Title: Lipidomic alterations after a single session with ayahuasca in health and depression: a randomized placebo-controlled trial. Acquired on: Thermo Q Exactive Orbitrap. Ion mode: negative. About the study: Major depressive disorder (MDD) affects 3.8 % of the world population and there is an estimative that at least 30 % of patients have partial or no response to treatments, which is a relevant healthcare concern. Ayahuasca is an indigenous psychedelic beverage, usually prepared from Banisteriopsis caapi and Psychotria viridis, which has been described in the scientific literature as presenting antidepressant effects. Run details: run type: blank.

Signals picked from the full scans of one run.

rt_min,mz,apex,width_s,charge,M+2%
6.19,139.007,1.1e5,63,-,-
6.19,357.192,1.0e5,42,-,-
6.19,251.148,8.7e4,43,-,-
6.19,569.223,7.7e4,34,-,-
6.19,550.839,7.2e4,8,-,-
6.19,139.077,7.0e4,6,-,-
6.20,406.936,7.7e4,15,-,-
6.21,253.144,8.6e4,40,-,-
6.21,171.066,7.7e4,76,-,-
6.22,140.973,1.0e5,4,-,-
6.24,118.918,8.4e4,11,-,-
6.24,123.056,7.3e4,34,-,-
6.24,183.005,7.1e4,9,-,-
6.24,301.129,7.0e4,10,-,-
6.24,816.575,6.9e4,11,-,-
6.24,508.356,6.6e4,29,-,-
6.26,389.182,9.0e4,11,-,-
6.26,568.947,8.6e4,7,-,-
6.26,413.220,7.5e4,5,-,-
6.26,189.980,6.5e4,12,-,-
6.29,146.971,1.3e5,10,-,-
6.29,412.950,8.0e4,22,-,-
6.29,327.254,7.9e4,16,-,-
6.29,396.146,6.8e4,7,-,-
6.29,156.951,6.5e4,18,-,-
6.30,175.097,7.8e4,13,-,-
6.30,490.873,7.8e4,15,-,-
6.30,255.124,6.4e4,12,-,-
6.30,131.061,6.4e4,13,-,-
6.31,142.910,9.1e4,65,-,-
6.31,336.952,8.2e4,13,-,-
6.31,508.813,7.4e4,19,-,-
6.31,597.256,6.9e4,7,-,-
6.31,327.000,6.6e4,4,-,-
6.32,140.986,7.1e4,7,-,-
6.33,285.207,8.7e4,17,-,-
6.33,280.236,7.5e4,22,-,-
6.35,403.306,3.3e5,7,1,-
6.35,146.960,1.2e5,13,-,-
6.35,172.106,7.4e4,18,-,-
6.35,211.931,7.3e4,9,-,-
6.35,301.165,7.2e4,48,-,-
6.35,183.033,6.7e4,18,-,-
6.36,216.989,1.5e5,83,-,-
6.36,176.981,9.6e4,50,-,-
6.36,145.087,9.1e4,96,-,-
6.36,300.262,8.3e4,26,-,-
6.36,591.280,7.5e4,12,-,-
6.36,451.875,7.3e4,35,-,-
6.36,116.929,7.2e4,17,-,-
6.37,305.161,6.6e4,7,-,-
6.38,415.233,9.1e4,44,-,-
6.38,331.176,8.8e4,13,-,-
6.38,347.878,8.6e4,29,-,-
6.38,418.913,8.3e4,8,-,-
6.38,543.229,8.3e4,58,-,-
6.38,332.884,6.5e4,16,-,-
6.40,465.342,1.7e5,5,-,-
6.40,173.045,8.1e4,40,-,-
6.40,410.163,7.4e4,18,-,-
6.40,431.228,7.0e4,8,-,-
6.40,155.005,6.6e4,10,-,-
6.40,149.009,6.6e4,17,-,-
6.41,217.014,3.4e5,155,-,-
6.41,197.963,2.0e5,115,-,-
6.41,146.972,1.3e5,15,-,-
6.41,187.134,1.1e5,63,-,-
6.41,217.108,8.7e4,16,-,-
6.41,285.207,6.8e4,6,-,-
6.41,396.147,6.7e4,7,-,-
6.41,127.076,6.6e4,12,-,-
6.41,149.061,6.6e4,10,-,-
6.41,469.311,6.5e4,6,-,-
6.42,140.913,1.4e5,14,-,-
6.42,217.017,1.2e5,104,-,-
6.42,141.063,1.0e5,7,-,-
6.43,141.012,2.4e5,21,-,-
6.43,320.997,6.6e4,6,-,-
6.43,290.906,6.6e4,24,-,-
6.46,295.920,1.6e5,120,-,-
6.46,274.962,1.0e5,93,-,-
6.46,356.977,8.5e4,37,-,-
6.46,157.035,8.1e4,34,-,-
6.46,213.113,7.1e4,12,-,-
6.46,315.181,6.8e4,11,-,-
6.47,333.155,9.2e4,13,-,-
6.47,255.124,7.3e4,6,-,-
6.47,154.951,6.7e4,17,-,-
6.49,137.027,3.5e5,104,-,-
6.49,146.960,1.2e5,5,-,-
6.49,344.999,1.1e5,68,-,-
6.49,430.835,1.1e5,24,-,-
6.49,147.013,7.3e4,82,-,-
6.49,403.197,6.8e4,7,-,-
6.49,167.071,6.5e4,13,-,-
6.51,217.088,1.5e5,57,-,-
6.51,257.103,8.0e4,16,-,-
6.51,153.092,7.6e4,13,-,-
6.52,407.265,9.9e4,38,-,-
6.52,424.856,7.3e4,39,-,-
6.52,298.156,7.0e4,18,-,-
6.52,305.160,6.9e4,7,-,-
6.52,290.169,6.6e4,10,-,-
6.52,550.839,6.6e4,18,-,-
6.52,216.986,6.4e4,7,-,-
6.53,146.972,1.3e5,11,-,-
6.53,231.087,9.7e4,21,-,-
6.53,406.936,9.1e4,17,-,-
6.53,303.145,6.6e4,4,-,-
6.54,229.045,7.7e4,12,-,-
6.54,218.963,7.4e4,54,-,-
6.54,490.873,7.3e4,22,-,-
6.55,112.002,1.0e5,144,-,-
6.55,183.033,7.6e4,9,-,-
6.57,141.011,2.6e5,11,-,-
6.57,365.889,1.0e5,22,-,-
6.57,372.865,9.7e4,61,-,-
6.57,591.280,8.5e4,18,-,-
6.57,165.041,8.1e4,54,-,-
6.57,169.017,7.4e4,22,-,-
6.57,259.119,7.2e4,7,-,-
6.57,389.182,6.9e4,21,-,-
6.58,465.273,1.6e5,79,-,-
6.58,619.300,8.1e4,50,-,-
6.58,371.207,7.0e4,6,-,-
6.59,189.980,7.1e4,19,-,-
6.59,391.305,6.8e4,12,-,-
6.60,423.384,8.9e4,21,-,-
6.62,188.972,6.8e4,4,-,-
6.62,597.256,6.4e4,10,-,-
6.63,249.150,8.0e4,14,-,-
6.63,343.037,7.0e4,21,-,-
6.64,396.983,1.1e5,7,-,-
6.64,259.119,7.0e4,4,-,-
6.65,188.898,2.5e5,115,-,-
6.65,140.986,8.9e4,50,-,-
6.67,217.108,8.3e4,5,-,-
6.67,343.176,7.5e4,26,-,-
6.67,358.951,7.2e4,9,-,-
6.68,136.017,8.2e4,12,-,-
6.68,393.171,6.7e4,7,-,-
6.69,216.916,1.3e5,8,-,-
6.69,418.913,9.9e4,9,-,-
6.69,572.805,8.9e4,22,-,-
6.69,211.931,7.1e4,11,-,-
6.69,406.936,6.5e4,21,-,-
6.70,442.866,1.1e5,5,-,-
6.70,116.929,8.4e4,17,-,-
6.70,357.192,8.3e4,7,-,-
6.70,219.999,7.1e4,18,-,-
6.70,524.982,6.5e4,7,-,-
6.71,153.092,7.2e4,7,-,-
6.71,285.207,6.8e4,16,-,-
6.71,125.061,6.7e4,4,-,-
6.71,141.026,6.5e4,14,-,-
6.73,217.086,1.0e5,18,-,-
6.73,327.145,6.6e4,12,-,-
6.74,257.240,8.6e4,11,-,-
6.74,300.263,7.6e4,21,-,-
6.75,141.063,9.4e4,5,-,-
6.76,216.919,1.4e5,21,-,-
6.76,331.176,6.7e4,10,-,-
6.78,356.977,9.7e4,18,-,-
6.78,259.155,8.7e4,16,-,-
6.78,146.918,7.1e4,49,-,-
6.78,286.951,7.0e4,15,-,-
6.78,118.918,6.9e4,22,-,-
6.79,243.160,9.4e4,10,-,-
6.79,127.076,8.2e4,10,-,-
6.79,315.181,8.0e4,7,-,-
6.79,522.239,7.2e4,37,-,-
6.80,569.223,8.6e4,45,-,-
6.81,412.874,7.2e4,43,-,-
6.82,479.323,8.1e4,42,-,-
6.84,146.972,1.2e5,7,-,-
6.84,140.974,9.4e4,7,-,-
6.84,255.961,8.6e4,80,-,-
6.84,188.972,8.5e4,22,-,-
6.84,183.033,6.9e4,17,-,-
6.84,230.934,6.6e4,21,-,-
6.84,334.993,6.5e4,7,-,-
6.85,327.254,8.1e4,24,-,-
6.85,508.357,7.5e4,14,-,-
6.85,217.020,6.8e4,4,-,-
6.86,465.342,1.6e5,14,-,-
6.86,216.985,7.4e4,5,-,-
6.87,175.097,6.9e4,27,-,-
6.87,172.106,6.8e4,14,-,-
6.89,522.239,6.4e4,6,-,-
6.90,373.897,2.2e5,113,-,-
6.90,361.012,9.6e4,57,-,-
6.90,316.925,8.0e4,16,-,-
6.90,215.165,7.6e4,15,-,-
6.90,412.951,7.1e4,11,-,-
6.90,381.033,6.4e4,4,-,-
6.91,259.119,8.3e4,18,-,-
6.91,227.092,7.2e4,39,-,-
6.91,149.061,7.1e4,17,-,-
6.92,183.005,8.3e4,51,-,-
6.92,157.994,7.7e4,25,-,-
6.92,142.012,7.3e4,7,-,-
6.92,245.103,6.5e4,15,-,-
6.92,376.944,6.4e4,8,-,-
6.93,572.805,6.4e4,8,-,-
6.95,141.061,1.3e5,56,-,-
6.95,407.265,9.5e4,21,-,-
6.95,403.197,7.1e4,11,-,-
6.96,141.063,9.7e4,6,-,-
6.96,127.997,7.6e4,18,-,-
6.96,389.182,7.1e4,18,-,-
6.97,141.011,2.7e5,38,-,-
6.97,237.950,9.8e4,141,-,-
6.97,391.305,8.7e4,13,-,-
6.97,204.026,7.9e4,3,-,-
6.97,229.108,6.4e4,13,-,-
6.98,230.028,1.0e5,6,-,-
6.98,140.973,9.4e4,6,-,-
6.98,157.035,8.7e4,7,-,-
6.98,469.312,8.5e4,18,-,-
6.98,331.176,6.7e4,4,-,-
6.98,217.020,6.4e4,13,-,-
6.98,280.236,6.4e4,10,-,-
7.00,146.973,1.2e5,7,-,-
7.00,345.155,7.9e4,47,-,-
7.01,129.019,8.0e4,55,-,-
7.01,125.043,8.0e4,42,-,-
7.01,407.282,7.6e4,9,-,-
7.01,361.187,7.4e4,11,-,-
7.01,451.875,6.8e4,5,-,-
7.02,375.202,8.0e4,15,-,-
7.02,147.970,7.3e4,22,-,-
7.03,369.301,9.5e4,16,-,-
7.03,298.156,6.6e4,4,-,-
7.05,401.218,1.0e5,35,-,-
7.06,169.123,7.3e4,13,-,-
7.06,539.345,7.0e4,21,-,-
7.06,116.080,6.9e4,12,-,-
7.06,131.035,6.6e4,5,-,-
7.07,236.953,1.1e5,21,-,-
7.07,118.041,1.1e5,85,-,-
7.07,217.108,9.6e4,22,-,-
7.07,378.985,8.6e4,13,-,-
7.07,336.952,8.0e4,31,-,-
7.07,249.150,7.8e4,41,-,-
7.07,343.175,7.1e4,4,-,-
7.07,116.929,7.0e4,22,-,-
7.08,448.846,7.3e4,10,-,-
7.08,257.240,7.2e4,13,-,-
7.08,298.247,7.1e4,11,-,-
7.09,140.972,1.2e5,39,-,-
7.09,418.913,8.0e4,24,-,-
7.09,211.931,6.6e4,15,-,-
7.09,111.020,6.5e4,13,-,-
7.11,393.278,2.7e5,7,-,-
7.11,216.916,1.2e5,25,-,-
7.11,490.873,9.5e4,16,-,-
7.11,356.977,8.8e4,21,-,-
7.11,331.176,7.3e4,13,-,-
7.11,218.963,6.6e4,15,-,-
7.11,568.947,6.5e4,6,-,-
7.12,403.307,1.4e5,6,-,-
7.12,474.854,1.1e5,18,-,-
7.12,395.275,1.0e5,7,-,-
7.12,142.910,8.8e4,29,-,-
7.12,118.918,7.6e4,6,-,-
7.12,403.197,6.7e4,6,-,-
7.13,251.148,7.5e4,33,-,-
7.13,122.025,7.4e4,12,-,-
7.13,299.186,6.7e4,13,-,-
7.14,112.002,9.8e4,23,-,-
7.14,290.906,6.8e4,49,-,-
7.14,286.951,6.6e4,6,-,-
7.16,219.999,8.3e4,15,-,-
7.16,303.145,6.4e4,10,-,-
7.17,141.012,2.7e5,8,-,-
7.17,300.081,1.0e5,22,-,-
7.17,233.978,8.9e4,43,-,-
7.17,389.182,7.5e4,10,-,-
7.17,142.012,6.5e4,5,-,-
7.17,230.935,6.4e4,15,-,-
7.17,293.945,6.4e4,10,-,-
7.18,149.009,7.9e4,8,-,-
7.21,168.030,9.5e4,43,-,-
7.21,311.296,7.0e4,13,-,-
7.21,131.061,6.4e4,4,-,-
7.22,153.092,7.0e4,13,-,-
7.23,217.090,1.2e5,7,-,-
7.23,433.955,1.2e5,47,-,-
7.23,412.874,7.5e4,15,-,-
7.23,100.934,6.5e4,18,-,-
7.24,343.176,7.8e4,23,-,-
7.26,407.282,9.7e4,9,-,-
7.26,333.155,7.1e4,8,-,-
7.26,139.076,6.6e4,10,-,-
7.27,465.575,7.4e4,12,-,-
7.27,378.985,6.8e4,13,-,-
7.27,142.012,6.5e4,3,-,-
7.28,130.992,1.7e5,121,-,-
7.29,209.004,9.1e4,65,-,-
7.29,301.077,7.9e4,16,-,-
7.30,294.179,8.6e4,7,-,-
7.32,146.972,1.4e5,34,-,-
7.32,276.931,8.5e4,5,-,-
7.32,270.252,8.2e4,17,-,-
7.32,407.266,7.3e4,9,-,-
7.33,225.113,8.3e4,14,-,-
7.34,365.889,1.2e5,15,-,-
7.34,176.981,7.6e4,15,-,-
7.34,490.873,7.3e4,10,-,-
7.34,171.066,6.5e4,7,-,-
7.35,146.960,1.4e5,32,-,-
7.35,543.229,7.1e4,9,-,-
7.35,361.187,6.8e4,17,-,-
7.35,396.146,6.5e4,16,-,-
7.35,183.033,6.4e4,9,-,-
7.37,684.597,9.4e4,10,-,-
7.37,469.312,8.2e4,17,-,-
7.37,146.918,6.9e4,15,-,-
7.37,479.323,6.9e4,4,-,-
7.38,146.972,1.1e5,5,-,-
7.38,136.863,9.4e4,10,-,-
7.38,401.218,9.4e4,11,-,-
7.38,283.191,8.3e4,30,-,-
7.38,169.017,7.2e4,38,-,-
7.39,233.978,1.0e5,14,-,-
7.40,347.878,9.6e4,41,-,-
7.40,389.077,6.9e4,3,-,-
7.40,568.226,6.5e4,24,-,-
7.41,141.011,2.9e5,29,-,-
7.41,476.985,1.1e5,9,-,-
7.41,234.929,7.0e4,32,-,-
7.43,216.918,1.5e5,33,-,-
7.43,204.026,8.7e4,30,-,-
7.44,140.972,1.3e5,19,-,-
7.44,522.239,1.0e5,34,-,-
7.44,165.019,8.5e4,8,-,-
7.44,301.166,8.2e4,7,-,-
7.44,418.913,7.5e4,8,-,-
7.44,461.239,6.8e4,18,-,-
7.44,298.247,6.8e4,12,-,-
7.45,134.865,1.6e5,52,-,-
7.45,417.097,1.5e5,7,-,-
7.45,139.007,1.5e5,13,-,-
7.45,381.033,1.2e5,12,-,-
7.45,327.254,1.1e5,8,-,-
7.45,614.984,1.1e5,12,-,-
7.45,122.033,1.1e5,27,-,-
7.45,224.023,1.0e5,24,-,-
7.45,375.293,9.4e4,4,-,-
7.45,542.300,9.2e4,4,-,-
7.45,231.087,8.6e4,38,-,-
7.45,503.286,7.8e4,8,-,-
7.45,241.181,7.4e4,10,-,-
7.45,301.129,6.7e4,15,-,-
7.45,127.897,6.6e4,4,-,-
7.46,400.307,1.2e5,6,-,-
7.46,100.934,1.2e5,13,-,-
7.46,369.301,9.8e4,15,-,-
7.46,175.097,8.4e4,27,-,-
7.46,126.987,7.7e4,7,-,-
7.46,300.263,7.6e4,24,-,-
7.46,153.092,7.5e4,15,-,-
7.48,132.868,2.8e5,24,-,-
7.48,513.303,2.2e5,7,1,-
7.48,510.328,2.2e5,4,-,-
7.48,318.037,1.2e5,8,-,-
7.48,639.264,1.0e5,7,-,-
7.48,497.316,9.4e4,8,-,-
7.48,471.263,7.4e4,17,-,-
7.48,149.061,7.1e4,21,-,-
7.48,225.149,6.8e4,5,-,-
7.49,445.257,2.6e5,4,-,-
7.49,417.553,1.5e5,7,-,-
7.49,333.156,1.0e5,10,-,-
7.49,104.332,9.9e4,7,-,-
7.49,433.208,8.8e4,10,-,-
7.49,185.028,8.0e4,9,-,-
7.49,382.030,6.8e4,6,-,-
7.50,591.279,3.3e5,6,1,55
7.50,492.247,1.9e5,7,-,-
7.50,689.557,1.1e5,6,-,-
7.50,415.234,9.8e4,24,-,-
7.50,127.996,8.4e4,36,-,-
7.50,336.952,7.8e4,15,-,-
7.50,508.357,7.8e4,33,-,-
7.50,116.080,7.4e4,22,-,-
7.50,249.150,7.0e4,4,-,-
7.51,569.222,1.1e5,16,-,-
7.51,187.134,9.8e4,26,-,-
7.51,229.108,9.3e4,32,-,-
7.51,316.925,8.5e4,8,-,-
7.51,303.145,7.8e4,15,-,-
7.53,178.095,9.5e4,30,-,-
7.53,218.963,6.9e4,17,-,-
7.53,206.980,6.8e4,5,-,-
7.54,457.998,7.0e4,18,-,-
7.55,406.936,8.0e4,18,-,-
7.55,389.218,7.8e4,14,-,-
7.55,213.113,7.6e4,7,-,-
7.55,117.056,7.5e4,16,-,-
